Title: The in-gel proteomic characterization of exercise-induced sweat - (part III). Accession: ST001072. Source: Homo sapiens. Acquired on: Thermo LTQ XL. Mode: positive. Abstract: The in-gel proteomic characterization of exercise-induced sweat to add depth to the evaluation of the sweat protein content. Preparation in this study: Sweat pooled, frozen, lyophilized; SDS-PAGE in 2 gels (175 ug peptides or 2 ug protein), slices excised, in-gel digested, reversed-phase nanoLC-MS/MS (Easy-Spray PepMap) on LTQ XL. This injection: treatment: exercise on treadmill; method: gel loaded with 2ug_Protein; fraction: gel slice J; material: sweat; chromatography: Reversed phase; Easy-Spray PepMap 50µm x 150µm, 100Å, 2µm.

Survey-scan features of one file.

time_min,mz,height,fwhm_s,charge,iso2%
46.25,676.831,7.4e4,151,-,-
46.25,1492.204,7.2e4,74,3,-
46.25,910.997,5.7e4,174,-,-
46.25,1365.691,5.6e4,158,-,-
46.25,968.015,4.8e4,123,-,-
46.25,1507.526,4.0e4,51,-,-
46.39,1483.898,7.6e4,51,-,-
46.50,922.481,1.3e5,52,-,-
46.50,1136.584,5.8e4,189,-,-
46.50,1118.374,5.1e4,66,-,-
46.50,802.073,3.9e4,58,-,-
46.62,894.004,4.4e4,82,-,-
46.62,934.145,4.0e4,83,-,-
46.62,701.118,3.8e4,75,-,-
46.74,740.192,3.1e5,30,3,-
46.74,740.025,2.6e5,30,3,-
46.74,1046.949,2.4e5,30,-,-
46.74,1041.142,1.5e5,45,-,-
46.74,1107.369,1.2e5,52,-,-
46.74,958.494,8.3e4,44,-,-
46.74,1117.571,6.0e4,75,1,-
46.74,920.643,5.9e4,60,-,-
46.74,742.524,5.9e4,44,-,-
46.74,929.487,5.0e4,90,-,-
46.74,1135.582,4.1e4,168,-,-
46.74,1256.491,3.1e4,145,-,-
46.86,1074.757,3.5e5,30,-,-
46.86,1074.507,2.8e5,23,2,-
46.86,860.609,2.3e5,30,-,-
46.86,1046.748,1.7e5,30,-,-
46.86,1047.349,1.7e5,38,-,-
46.86,1075.259,1.6e5,23,-,-
46.86,1038.139,5.9e4,75,-,-
46.86,1097.325,4.1e4,114,-,-
46.86,642.344,3.7e4,91,-,-
46.86,942.477,3.6e4,168,-,-
47.00,860.408,3.7e5,30,-,-
47.00,1130.875,9.6e4,23,3,-
47.00,921.810,9.2e4,77,-,-
47.00,1065.352,7.9e4,37,-,-
47.00,1201.868,5.4e4,45,-,-
47.00,863.009,4.9e4,78,-,-
47.00,1142.591,4.8e4,122,-,-
47.00,1068.814,4.2e4,86,-,-
47.00,1136.186,3.3e4,46,-,-
47.12,1061.149,4.9e4,107,-,-
47.12,858.680,4.8e4,54,-,-
47.12,1047.947,3.5e4,85,-,-
47.12,585.803,3.5e4,214,-,-
47.12,1035.303,3.4e4,86,-,-
47.12,496.262,3.4e4,106,-,-
47.12,582.986,3.3e4,148,-,-
47.12,743.120,3.0e4,169,-,-
47.24,641.016,5.5e4,63,-,-
47.24,918.304,4.9e4,63,-,-
47.24,929.148,2.8e4,78,-,-
47.37,1117.773,6.4e4,31,-,-
47.37,1117.377,5.1e4,70,-,-
47.49,812.196,6.7e4,166,-,-
47.49,1109.176,6.2e4,86,-,-
47.49,941.159,5.2e4,54,-,-
47.49,677.361,4.6e4,83,-,-
47.49,870.449,4.3e4,176,-,-
47.49,832.438,4.0e4,194,-,-
47.49,795.843,3.9e4,48,-,-
47.49,1060.949,3.3e4,70,-,-
47.49,1006.536,2.9e4,47,-,-
47.63,1047.547,1.2e5,40,-,-
47.63,1047.749,1.1e5,32,-,-
47.63,891.827,9.1e4,32,-,-
47.63,892.026,6.8e4,85,-,-
47.63,919.477,5.8e4,91,-,-
47.63,1119.176,5.5e4,45,-,-
47.63,926.888,4.7e4,78,-,-
47.63,863.208,4.5e4,47,-,-
47.63,932.316,4.0e4,55,-,-
47.63,952.480,3.6e4,55,-,-
47.63,385.692,3.6e4,186,-,-
47.63,583.319,3.6e4,54,-,-
47.63,901.461,3.5e4,47,-,-
47.63,920.814,3.4e4,55,-,-
47.63,439.720,3.3e4,55,-,-
47.76,1042.143,5.3e4,40,-,-
47.76,985.030,4.7e4,54,-,-
47.76,863.404,3.4e4,32,-,-
47.90,677.331,5.5e4,70,-,-
47.90,858.933,3.9e4,56,-,-
47.90,676.664,3.7e4,54,-,-
47.90,643.388,3.3e4,116,-,-
48.03,1324.308,5.6e4,32,-,-
48.03,863.804,5.5e4,62,-,-
48.03,863.605,4.5e4,85,-,-
48.16,775.895,2.8e4,46,-,-
48.42,887.628,7.6e4,38,-,-
48.42,774.906,2.5e4,116,-,-
48.42,730.432,1.9e4,54,-,-
48.54,819.704,2.9e4,133,-,-
48.54,1201.872,2.9e4,109,-,-
48.54,819.453,2.7e4,110,-,-
48.54,677.498,2.5e4,85,-,-
